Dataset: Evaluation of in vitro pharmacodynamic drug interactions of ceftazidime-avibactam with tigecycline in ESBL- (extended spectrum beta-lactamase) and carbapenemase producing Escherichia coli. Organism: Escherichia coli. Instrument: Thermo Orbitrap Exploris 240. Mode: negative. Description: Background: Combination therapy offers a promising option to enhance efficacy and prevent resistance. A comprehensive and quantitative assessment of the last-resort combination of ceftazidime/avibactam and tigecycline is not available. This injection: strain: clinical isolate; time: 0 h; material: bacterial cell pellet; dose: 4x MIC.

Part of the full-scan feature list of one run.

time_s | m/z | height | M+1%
53 | 123.9022 | 2.1e5 | -
53 | 313.0996 | 2.0e5 | -
53 | 277.1228 | 1.9e5 | -
53 | 186.1137 | 1.7e5 | -
53 | 200.9996 | 1.6e5 | -
53 | 271.1664 | 1.5e5 | -
53 | 416.3750 | 1.3e5 | -
53 | 319.1300 | 1.2e5 | -
53 | 396.2162 | 1.2e5 | -
53 | 73.6092 | 1.1e5 | -
53 | 225.1245 | 9.1e4 | -
54 | 634.4451 | 1.7e6 | 39
54 | 76.4999 | 1.3e6 | -
54 | 704.4867 | 4.9e5 | 47
54 | 691.5108 | 4.3e5 | 27
54 | 658.4450 | 4.2e5 | 34
54 | 79.3906 | 4.1e5 | -
54 | 76.6114 | 3.9e5 | -
54 | 606.4135 | 2.6e5 | 27
54 | 76.2760 | 2.1e5 | -
54 | 73.3853 | 1.7e5 | -
54 | 79.5020 | 1.2e5 | -
54 | 125.9004 | 1.2e5 | -
54 | 133.9919 | 1.0e5 | -
54 | 79.7260 | 9.4e4 | -
54 | 191.0199 | 3.2e5 | -
54 | 134.8649 | 2.3e5 | -
54 | 676.4920 | 2.2e5 | 59
54 | 169.0984 | 2.0e5 | -
54 | 390.1807 | 1.8e5 | -
54 | 648.4608 | 1.5e5 | -
54 | 676.4551 | 1.1e5 | -
54 | 711.4793 | 7.6e4 | -
55 | 141.0170 | 9.9e5 | 5
55 | 134.8948 | 7.4e5 | -
55 | 132.8680 | 3.9e5 | -
55 | 354.2039 | 1.8e5 | -
55 | 217.0031 | 1.7e5 | -
55 | 378.2170 | 1.6e5 | -
55 | 372.1602 | 9.6e4 | -
55 | 133.0144 | 8.1e4 | -
55 | 166.9838 | 7.6e4 | -
56 | 201.0256 | 4.3e5 | -
56 | 306.0766 | 2.0e5 | -
56 | 136.8633 | 9.8e4 | -
56 | 205.0354 | 9.0e4 | -
56 | 745.5579 | 8.7e4 | -
56 | 199.1090 | 8.6e4 | -
56 | 102.0561 | 1.4e5 | -
57 | 61.9884 | 1.2e6 | -
57 | 79.6145 | 2.2e5 | -
57 | 165.0228 | 2.1e5 | -
58 | 129.0558 | 5.3e5 | -
58 | 134.8663 | 1.5e5 | -
58 | 79.5020 | 8.9e4 | -
58 | 374.1727 | 8.6e4 | -
58 | 340.1881 | 7.7e5 | 16
58 | 376.1650 | 6.3e5 | 19
58 | 249.1358 | 5.2e5 | 13
58 | 243.1715 | 2.4e5 | 20
58 | 776.5519 | 1.4e5 | -
58 | 96.9697 | 8.8e4 | -
59 | 61.0182 | 2.1e6 | -
59 | 156.9910 | 2.5e5 | -
59 | 403.1840 | 1.7e5 | -
59 | 314.2086 | 1.3e5 | -
59 | 166.0591 | 8.5e4 | -
59 | 121.0886 | 8.9e4 | -
66 | 136.8918 | 3.4e5 | -
66 | 213.1497 | 1.3e5 | -
67 | 61.9884 | 1.6e6 | -
68 | 111.0201 | 2.9e5 | -
68 | 135.8949 | 1.3e5 | -
68 | 134.8948 | 1.0e6 | -
68 | 352.2134 | 3.0e5 | -
69 | 249.1133 | 2.0e5 | 16
69 | 171.8319 | 8.0e4 | -
69 | 253.1447 | 3.5e5 | 17
69 | 275.1402 | 1.1e5 | -
71 | 61.9884 | 2.1e6 | -
72 | 171.8319 | 1.0e5 | -
73 | 61.0182 | 2.1e6 | -
73 | 167.8369 | 3.4e5 | -
73 | 169.8339 | 3.0e5 | -
73 | 338.1977 | 8.2e4 | -
74 | 171.8321 | 1.4e5 | -
74 | 194.9060 | 2.7e5 | -
74 | 160.9357 | 1.0e5 | -
76 | 83.0251 | 1.9e6 | -
76 | 100.9337 | 3.2e5 | -
76 | 130.9443 | 2.1e5 | -
76 | 229.1559 | 1.0e5 | -
76 | 146.9661 | 8.0e4 | -
76 | 76.4999 | 4.8e5 | -
76 | 154.9475 | 2.5e5 | -
76 | 328.1687 | 2.4e5 | -
76 | 253.1114 | 1.8e5 | -
76 | 79.6145 | 1.3e5 | -
76 | 239.1262 | 1.3e5 | -
76 | 798.5261 | 8.1e4 | -
77 | 172.9580 | 9.4e5 | -
77 | 134.0725 | 2.0e5 | -
77 | 148.0630 | 1.1e5 | -
77 | 255.1002 | 9.7e4 | -
77 | 330.1656 | 9.6e4 | -
77 | 113.0244 | 8.4e4 | -
77 | 684.4602 | 7.6e4 | -
77 | 109.0408 | 1.5e6 | 6
77 | 131.0364 | 8.4e5 | -
77 | 97.0408 | 5.2e5 | -
77 | 65.9986 | 4.4e5 | -
77 | 82.0299 | 4.3e5 | -
77 | 105.0459 | 3.4e5 | -
77 | 150.0674 | 3.2e5 | -
77 | 110.0361 | 2.7e5 | -
77 | 173.0835 | 2.7e5 | -
77 | 95.0251 | 2.7e5 | -
77 | 138.0674 | 2.6e5 | -
77 | 175.0627 | 2.4e5 | -
77 | 134.0599 | 2.2e5 | -
77 | 135.0677 | 2.0e5 | -
77 | 135.0565 | 9.8e4 | -
78 | 265.1480 | 8.8e5 | -
78 | 196.9944 | 3.9e5 | -
78 | 166.0545 | 3.2e5 | -
78 | 293.1800 | 2.6e5 | -
78 | 309.1745 | 2.5e5 | 20
78 | 659.9489 | 1.8e5 | -
78 | 193.0232 | 1.4e5 | -
78 | 249.1497 | 1.3e5 | -
78 | 112.0171 | 1.1e5 | -
78 | 173.9576 | 1.0e5 | -
78 | 61.0203 | 8.1e4 | -
79 | 232.9248 | 8.7e5 | -
79 | 256.9612 | 6.1e5 | -
79 | 94.9807 | 4.2e5 | -
79 | 292.8916 | 3.7e5 | -
79 | 310.9022 | 3.5e5 | -
79 | 770.4944 | 1.4e5 | -
79 | 233.9244 | 1.3e5 | -
79 | 341.1963 | 9.0e4 | -
79 | 314.9280 | 8.1e4 | -
79 | 340.2037 | 5.2e5 | 7
79 | 208.9347 | 1.5e5 | -
79 | 397.2272 | 1.3e5 | -
79 | 245.0294 | 1.2e5 | -
79 | 142.0412 | 1.1e5 | -
79 | 379.2527 | 1.1e5 | -
79 | 353.2166 | 1.1e5 | -
79 | 293.8912 | 9.0e4 | -
79 | 675.4780 | 8.3e4 | -
80 | 116.9286 | 1.5e6 | -
80 | 171.1392 | 5.7e5 | -
80 | 179.0383 | 4.3e5 | -
80 | 117.9288 | 2.1e5 | -
80 | 298.1297 | 1.2e5 | -
80 | 61.0202 | 7.6e4 | -
81 | 91.0302 | 1.9e6 | -
81 | 92.0255 | 1.6e6 | -
81 | 133.0521 | 1.6e6 | 8
81 | 131.0364 | 1.4e6 | -
81 | 130.0412 | 1.2e6 | -
81 | 132.0568 | 1.1e6 | -
81 | 120.0568 | 1.1e6 | -
81 | 118.0412 | 1.0e6 | -
81 | 124.0517 | 1.0e6 | -
81 | 163.0627 | 9.9e5 | -
81 | 121.0521 | 8.9e5 | -
81 | 147.0678 | 8.8e5 | -
81 | 68.0142 | 8.1e5 | -
81 | 66.0098 | 6.2e5 | -
81 | 82.0411 | 6.2e5 | -
81 | 104.0255 | 5.7e5 | -
81 | 122.0361 | 5.6e5 | -
81 | 136.0518 | 4.7e5 | -
81 | 134.0361 | 4.6e5 | -
81 | 67.0302 | 4.6e5 | -
81 | 116.0255 | 4.5e5 | -
81 | 90.0098 | 4.3e5 | -
81 | 148.0518 | 4.2e5 | -
81 | 96.0568 | 3.8e5 | -
81 | 123.0565 | 3.8e5 | -
81 | 144.0568 | 3.1e5 | -
81 | 69.0095 | 3.0e5 | -
81 | 108.0204 | 2.8e5 | -
81 | 174.0786 | 2.6e5 | -
81 | 106.0564 | 2.1e5 | -
81 | 143.0365 | 1.9e5 | -
81 | 353.2010 | 1.8e5 | -
81 | 334.9387 | 1.7e5 | -
81 | 89.0146 | 1.4e5 | -
81 | 114.9364 | 1.3e5 | -
81 | 94.0411 | 1.2e5 | -
81 | 187.0820 | 1.1e5 | -
81 | 96.0092 | 1.0e5 | -
81 | 221.0308 | 9.9e4 | -
81 | 135.0314 | 9.3e4 | -
81 | 284.9693 | 8.7e4 | -
81 | 115.0514 | 7.9e4 | -
81 | 94.0047 | 7.8e4 | -
